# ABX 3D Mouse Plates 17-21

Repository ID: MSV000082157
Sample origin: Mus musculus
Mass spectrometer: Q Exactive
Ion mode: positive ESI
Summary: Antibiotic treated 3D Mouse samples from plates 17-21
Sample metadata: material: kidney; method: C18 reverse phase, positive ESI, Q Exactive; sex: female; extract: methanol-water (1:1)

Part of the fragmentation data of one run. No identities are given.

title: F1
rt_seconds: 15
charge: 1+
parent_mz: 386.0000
mz_array: [134.0271, 136.0620, 169.9865, 180.9038, 185.9595, 194.9192, 201.9337, 222.9886, 223.0251, 223.9721]
intensity_array: [49, 40, 21, 36, 15, 29, 100, 36, 14, 28]

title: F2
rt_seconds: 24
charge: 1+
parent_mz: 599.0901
mz_array: [104.9952, 156.8335, 198.9685, 216.9568, 216.9783, 335.0062, 336.0077, 350.0167, 455.7638, 467.0487]
intensity_array: [1, 2, 7, 2, 67, 100, 7, 2, 2, 19]

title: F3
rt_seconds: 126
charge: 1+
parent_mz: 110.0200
mz_array: [69.9343, 72.9374, 77.9989, 81.0700, 87.0041, 88.0043, 90.9475, 96.0093, 97.0096, 105.0032]
intensity_array: [17, 4, 13, 4, 100, 13, 4, 7, 4, 4]

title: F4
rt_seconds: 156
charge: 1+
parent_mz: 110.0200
mz_array: [67.0546, 69.9342, 72.9375, 77.9989, 81.0700, 87.0041, 88.0043, 90.9478, 96.0095, 97.0095]
intensity_array: [4, 9, 4, 13, 3, 100, 11, 3, 9, 7]

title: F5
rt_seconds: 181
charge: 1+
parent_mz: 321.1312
mz_array: [70.0656, 144.9620, 155.8926, 321.1312]
intensity_array: [30, 7, 7, 100]

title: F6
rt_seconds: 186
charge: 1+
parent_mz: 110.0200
mz_array: [67.0546, 69.9344, 72.9374, 77.9990, 81.0702, 87.0042, 88.0043, 90.9477, 96.0094, 97.0097]
intensity_array: [2, 5, 4, 16, 2, 100, 11, 3, 9, 5]

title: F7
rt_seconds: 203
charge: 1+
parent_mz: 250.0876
mz_array: [69.9381, 184.1328, 185.9279, 202.1201, 203.9387, 208.9448, 226.9230, 226.9550, 250.0873]
intensity_array: [6, 6, 12, 78, 32, 37, 11, 51, 100]

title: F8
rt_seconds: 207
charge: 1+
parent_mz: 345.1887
mz_array: [53.3425, 58.8029, 61.7267, 62.6946, 273.1672, 345.1922]
intensity_array: [3, 3, 3, 3, 59, 100]

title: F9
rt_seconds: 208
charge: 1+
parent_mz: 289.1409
mz_array: [84.9598, 90.9768, 115.8708, 152.1507, 237.9077, 248.9022, 266.9128, 289.1402]
intensity_array: [11, 11, 6, 8, 8, 12, 7, 100]

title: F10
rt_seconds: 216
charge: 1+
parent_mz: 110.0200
mz_array: [67.0545, 69.9343, 72.9374, 77.9989, 86.0064, 87.0041, 88.0042, 90.9476, 96.0093, 97.0095]
intensity_array: [2, 4, 3, 14, 1, 100, 10, 2, 10, 5]

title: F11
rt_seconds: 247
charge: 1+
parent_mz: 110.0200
mz_array: [67.0546, 69.9343, 72.9374, 77.9990, 86.0064, 87.0041, 88.0042, 90.9477, 96.0093, 97.0096]
intensity_array: [1, 4, 4, 14, 1, 100, 12, 3, 8, 5]

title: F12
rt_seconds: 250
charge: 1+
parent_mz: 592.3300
mz_array: [86.0962, 93.4903, 93.6593, 97.5990, 104.1069, 107.6491, 112.4682, 127.1868, 184.0737, 223.3563]
intensity_array: [10, 4, 5, 5, 19, 4, 5, 5, 100, 4]

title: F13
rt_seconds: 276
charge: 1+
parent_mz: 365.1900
mz_array: [79.0550, 138.0552, 158.0822, 287.7361, 287.7751, 365.1938]
intensity_array: [6, 27, 7, 6, 7, 100]

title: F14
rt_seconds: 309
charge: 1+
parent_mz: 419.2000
mz_array: [75.0507, 131.1040, 189.9476, 231.9022, 262.1825, 291.1207, 419.2031]
intensity_array: [5, 4, 5, 5, 5, 27, 100]

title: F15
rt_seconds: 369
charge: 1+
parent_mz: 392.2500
mz_array: [67.0547, 71.0858, 91.0550, 107.0492, 126.0813, 129.9887, 184.0730, 237.9670, 265.0590, 392.2491]
intensity_array: [4, 4, 3, 3, 3, 3, 6, 3, 3, 100]

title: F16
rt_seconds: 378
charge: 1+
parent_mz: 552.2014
mz_array: [181.9304, 184.0733, 226.9404, 227.9354, 239.9359, 252.2684, 256.9376, 283.9614, 312.9628, 522.1909]
intensity_array: [9, 20, 5, 77, 9, 8, 24, 100, 4, 8]

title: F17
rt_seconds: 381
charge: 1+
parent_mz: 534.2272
mz_array: [188.9247, 195.9458, 208.9300, 213.9563, 226.9405, 269.9821, 471.1607, 473.1747, 491.1855, 534.2276]
intensity_array: [12, 20, 10, 100, 36, 36, 17, 45, 41, 8]

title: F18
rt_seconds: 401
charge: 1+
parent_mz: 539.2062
mz_array: [188.9244, 196.9289, 208.9296, 214.9398, 226.9400, 244.9501, 252.9561, 300.9759, 313.2732, 465.1687]
intensity_array: [32, 13, 11, 24, 88, 100, 10, 46, 30, 14]

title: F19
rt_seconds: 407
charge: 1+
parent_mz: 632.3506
mz_array: [86.0965, 111.1339, 184.0735, 185.0758, 195.7958, 225.2010, 245.0094, 449.2872, 458.8455]
intensity_array: [26, 5, 100, 8, 6, 6, 6, 22, 6]

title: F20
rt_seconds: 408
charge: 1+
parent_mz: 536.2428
mz_array: [173.0812, 188.9249, 195.9451, 213.9562, 214.9592, 226.9399, 251.9712, 269.9821, 480.2174, 536.2427]
intensity_array: [6, 4, 17, 100, 3, 11, 6, 46, 3, 7]

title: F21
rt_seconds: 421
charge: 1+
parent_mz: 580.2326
mz_array: [181.9303, 184.0734, 187.9168, 227.9356, 239.9361, 256.9382, 283.9613, 294.9544, 312.9632, 550.2200]
intensity_array: [9, 14, 7, 74, 7, 33, 100, 6, 8, 7]

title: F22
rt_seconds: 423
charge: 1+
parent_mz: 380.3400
mz_array: [57.0703, 71.0860, 86.0966, 89.0599, 95.0855, 129.0484, 133.0855, 145.0431, 195.1231]
intensity_array: [100, 94, 31, 59, 34, 30, 36, 39, 99]

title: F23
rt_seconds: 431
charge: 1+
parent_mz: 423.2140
mz_array: [61.9107, 71.0858, 86.0964, 132.8868, 184.0732, 260.2568, 333.1296, 351.1922, 408.9336, 423.2138]
intensity_array: [4, 5, 5, 5, 10, 5, 7, 5, 5, 100]

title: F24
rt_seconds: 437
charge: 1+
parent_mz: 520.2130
mz_array: [184.9297, 202.9400, 226.9407, 240.9557, 240.9787, 258.9666, 423.1590, 479.1850, 480.1819, 497.1929]
intensity_array: [28, 50, 4, 100, 4, 36, 17, 26, 4, 4]

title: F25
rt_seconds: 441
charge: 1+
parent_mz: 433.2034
mz_array: [55.9349, 72.9373, 90.9477, 91.0545, 169.0261, 178.9794, 357.1521, 359.1669, 360.1697, 415.1932]
intensity_array: [7, 14, 7, 5, 7, 8, 12, 100, 15, 10]

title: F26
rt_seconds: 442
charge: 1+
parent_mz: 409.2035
mz_array: [72.9374, 112.9998, 169.0261, 170.0294, 255.0674, 331.1354, 333.1506, 335.1666, 336.1695, 409.2052]
intensity_array: [3, 14, 24, 7, 3, 7, 23, 100, 15, 5]

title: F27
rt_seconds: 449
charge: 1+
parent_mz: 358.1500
mz_array: [90.9476, 317.1782, 318.1809, 335.1886, 358.1542]
intensity_array: [4, 100, 17, 16, 6]

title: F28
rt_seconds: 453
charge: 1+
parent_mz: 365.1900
mz_array: [279.1037, 281.1194, 283.1342, 297.1138, 299.1299, 301.1455, 302.1485, 319.1563, 320.1592, 324.1618]
intensity_array: [14, 25, 14, 5, 20, 100, 11, 62, 5, 6]

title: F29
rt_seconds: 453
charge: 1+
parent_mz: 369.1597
mz_array: [55.9349, 72.9374, 90.9476, 113.9639, 141.9589, 159.9689, 175.0060, 305.1416, 323.1526, 324.3255]
intensity_array: [57, 67, 60, 69, 100, 90, 51, 98, 60, 85]

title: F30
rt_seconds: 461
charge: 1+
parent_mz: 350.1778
mz_array: [72.9374, 90.9478, 305.1191, 307.1349, 308.1379, 309.1505, 310.1537, 325.1456, 327.1615, 328.1644]
intensity_array: [7, 4, 11, 48, 7, 100, 12, 8, 80, 10]

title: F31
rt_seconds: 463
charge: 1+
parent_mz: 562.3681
mz_array: [55.9349, 71.9295, 72.9374, 90.9476, 151.9761, 251.0723, 256.0763, 269.0846, 306.1255, 308.1425]
intensity_array: [57, 23, 36, 39, 21, 26, 17, 21, 21, 100]

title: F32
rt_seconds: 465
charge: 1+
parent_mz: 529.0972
mz_array: [55.9348, 72.9374, 90.9476, 144.9953, 178.9793, 189.0365, 213.0372, 227.0524, 383.1669, 384.1715]
intensity_array: [5, 13, 4, 3, 9, 3, 4, 4, 100, 12]

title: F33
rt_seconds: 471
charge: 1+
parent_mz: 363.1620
mz_array: [142.9799, 159.0111, 176.9858, 187.0058, 191.0008, 213.0219, 225.0222, 227.0373, 231.0322, 363.1634]
intensity_array: [37, 28, 42, 31, 63, 32, 37, 30, 54, 100]

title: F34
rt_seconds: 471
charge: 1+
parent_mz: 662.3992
mz_array: [55.9349, 71.9296, 72.9374, 79.0545, 90.9478, 151.9765, 184.0732, 358.1591, 359.1670, 360.1697]
intensity_array: [30, 7, 18, 7, 19, 7, 17, 23, 100, 8]

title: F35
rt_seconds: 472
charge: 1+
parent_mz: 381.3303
mz_array: [113.0162, 129.0478, 131.0270, 145.0427, 147.0219, 347.2879, 363.3193, 364.3230, 365.2988, 381.3294]
intensity_array: [1, 19, 1, 23, 1, 3, 7, 1, 3, 100]

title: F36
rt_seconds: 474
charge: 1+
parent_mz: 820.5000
mz_array: [71.0734, 86.0965, 87.0999, 146.9817, 184.0733, 220.0013, 346.0609, 637.4424, 742.7142, 761.4337]
intensity_array: [4, 100, 5, 27, 92, 5, 4, 61, 6, 10]

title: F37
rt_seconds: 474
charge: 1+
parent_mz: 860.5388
mz_array: [71.0734, 86.0965, 125.0002, 146.9815, 184.0733, 336.7905, 491.3459, 512.9189, 677.4752, 717.7487]
intensity_array: [4, 70, 4, 28, 100, 4, 4, 4, 24, 4]

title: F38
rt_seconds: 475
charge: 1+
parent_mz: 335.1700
mz_array: [55.9349, 72.9374, 90.9478, 237.0571, 255.0664, 281.0984, 283.1147, 331.1352, 333.1506, 335.1664]
intensity_array: [5, 8, 4, 5, 5, 3, 6, 12, 33, 100]

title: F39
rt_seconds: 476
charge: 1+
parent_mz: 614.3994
mz_array: [55.9349, 72.9373, 90.9477, 275.0722, 277.0878, 278.0952, 295.0978, 332.1424, 334.1587, 335.1632]
intensity_array: [20, 13, 13, 13, 15, 12, 8, 17, 100, 14]

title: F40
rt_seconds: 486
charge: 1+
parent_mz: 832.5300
mz_array: [60.0813, 67.0546, 86.0964, 106.1321, 184.0733, 185.0767, 302.3460, 309.2878, 341.3074, 427.9355]
intensity_array: [3, 2, 12, 2, 100, 11, 3, 2, 4, 3]

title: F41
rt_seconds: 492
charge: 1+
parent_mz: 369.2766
mz_array: [86.0967, 113.9637, 158.8128, 205.0810, 324.3257, 369.2765]
intensity_array: [1, 1, 1, 1, 6, 100]

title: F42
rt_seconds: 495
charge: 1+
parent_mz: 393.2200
mz_array: [307.1349, 309.1507, 310.1528, 311.1660, 325.1457, 327.1614, 329.1771, 330.1801, 347.1880, 348.1911]
intensity_array: [16, 27, 4, 22, 4, 14, 100, 15, 32, 4]

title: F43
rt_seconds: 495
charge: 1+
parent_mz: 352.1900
mz_array: [72.9374, 90.9477, 307.1351, 309.1507, 311.1661, 325.1463, 327.1615, 329.1771, 330.1801, 347.1881]
intensity_array: [8, 5, 27, 37, 22, 5, 21, 100, 13, 34]

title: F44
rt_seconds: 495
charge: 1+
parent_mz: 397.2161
mz_array: [118.9674, 159.9694, 160.9904, 175.0062, 176.9854, 179.0011, 191.0010, 315.1619, 333.1730, 351.1838]
intensity_array: [30, 22, 29, 50, 59, 32, 64, 39, 100, 50]

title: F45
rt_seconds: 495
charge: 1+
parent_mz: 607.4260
mz_array: [55.9349, 71.9296, 72.9374, 90.9477, 113.9762, 128.9632, 131.9868, 151.9767, 329.1772, 342.1488]
intensity_array: [100, 56, 94, 94, 35, 30, 40, 43, 43, 37]

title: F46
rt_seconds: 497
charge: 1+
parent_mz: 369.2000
mz_array: [55.9348, 71.9297, 72.9374, 90.9474, 107.9504, 113.9636, 131.9739, 151.9763, 324.3264, 329.1771]
intensity_array: [45, 11, 44, 45, 12, 100, 46, 16, 40, 13]

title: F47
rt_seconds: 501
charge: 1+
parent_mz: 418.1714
mz_array: [93.0699, 162.1703, 184.0739, 333.1530, 335.1646, 336.1844, 337.1824, 354.1966, 355.1928, 378.2059]
intensity_array: [16, 3, 3, 5, 37, 27, 100, 16, 78, 3]

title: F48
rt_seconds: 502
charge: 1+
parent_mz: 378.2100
mz_array: [72.9374, 90.9477, 333.1507, 335.1664, 336.1697, 337.1822, 338.1852, 353.1774, 355.1930, 356.1961]
intensity_array: [6, 4, 11, 48, 7, 100, 12, 6, 76, 10]

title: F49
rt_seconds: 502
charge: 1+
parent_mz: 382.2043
mz_array: [132.9958, 172.9903, 176.9855, 187.0060, 189.0056, 191.0009, 201.0215, 205.0167, 339.1624, 341.1786]
intensity_array: [18, 21, 47, 48, 16, 100, 33, 55, 23, 44]

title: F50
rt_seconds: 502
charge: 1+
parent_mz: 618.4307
mz_array: [55.9349, 71.9296, 72.9374, 90.9477, 151.9766, 251.0724, 252.0806, 256.0751, 334.1582, 336.1742]
intensity_array: [57, 27, 39, 49, 25, 26, 26, 25, 30, 100]

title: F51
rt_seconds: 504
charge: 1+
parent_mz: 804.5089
mz_array: [86.0966, 95.0857, 125.0006, 146.9815, 181.2208, 184.0733, 606.3171, 621.4526, 645.2752, 745.4376]
intensity_array: [30, 2, 3, 16, 2, 100, 3, 16, 2, 3]

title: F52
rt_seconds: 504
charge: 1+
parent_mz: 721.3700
mz_array: [86.0965, 94.0823, 124.9998, 184.0732, 185.0766]
intensity_array: [16, 4, 5, 100, 25]

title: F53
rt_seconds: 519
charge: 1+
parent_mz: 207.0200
mz_array: [84.9457, 113.9633, 115.9640, 116.9612, 116.9722, 133.9745, 142.9748, 156.9906, 165.9908, 184.0014]
intensity_array: [1, 2, 100, 2, 5, 29, 1, 3, 6, 12]

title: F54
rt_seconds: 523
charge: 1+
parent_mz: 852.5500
mz_array: [51.0113, 68.0808, 86.0966, 146.9817, 184.0735]
intensity_array: [5, 6, 27, 17, 100]

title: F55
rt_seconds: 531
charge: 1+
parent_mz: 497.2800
mz_array: [62.9822, 117.1155, 124.9372, 152.9115, 156.9636, 184.0717, 201.2052, 441.2169, 465.2343, 497.2738]
intensity_array: [8, 7, 7, 6, 14, 7, 7, 9, 39, 100]

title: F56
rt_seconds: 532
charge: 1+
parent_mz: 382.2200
mz_array: [131.0002, 145.0159, 157.0157, 158.9951, 173.0111, 174.9903, 177.0057, 185.0113, 189.0056, 359.2098]
intensity_array: [37, 27, 29, 38, 65, 84, 40, 27, 100, 49]

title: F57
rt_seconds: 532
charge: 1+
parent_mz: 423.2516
mz_array: [116.9721, 158.9955, 173.0109, 174.9901, 177.0056, 189.0056, 203.0208, 341.1990, 359.2092, 377.2208]
intensity_array: [25, 28, 49, 61, 38, 84, 20, 50, 100, 36]

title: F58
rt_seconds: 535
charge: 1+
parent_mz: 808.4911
mz_array: [86.0966, 167.9796, 184.0733, 185.0766, 185.9894, 222.1014, 247.2552, 251.9649, 328.0254, 598.7681]
intensity_array: [17, 14, 100, 19, 4, 3, 4, 3, 4, 4]

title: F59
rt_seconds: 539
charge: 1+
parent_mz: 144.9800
mz_array: [62.9294, 103.9555, 121.9660, 122.9698, 131.9616, 144.9820]
intensity_array: [18, 14, 100, 2, 1, 3]

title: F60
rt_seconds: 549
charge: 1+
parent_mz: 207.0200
mz_array: [113.9633, 115.9641, 116.9617, 116.9718, 133.9746, 142.9753, 156.9904, 165.1134, 165.9910, 184.0016]
intensity_array: [2, 100, 1, 5, 28, 2, 3, 1, 8, 12]
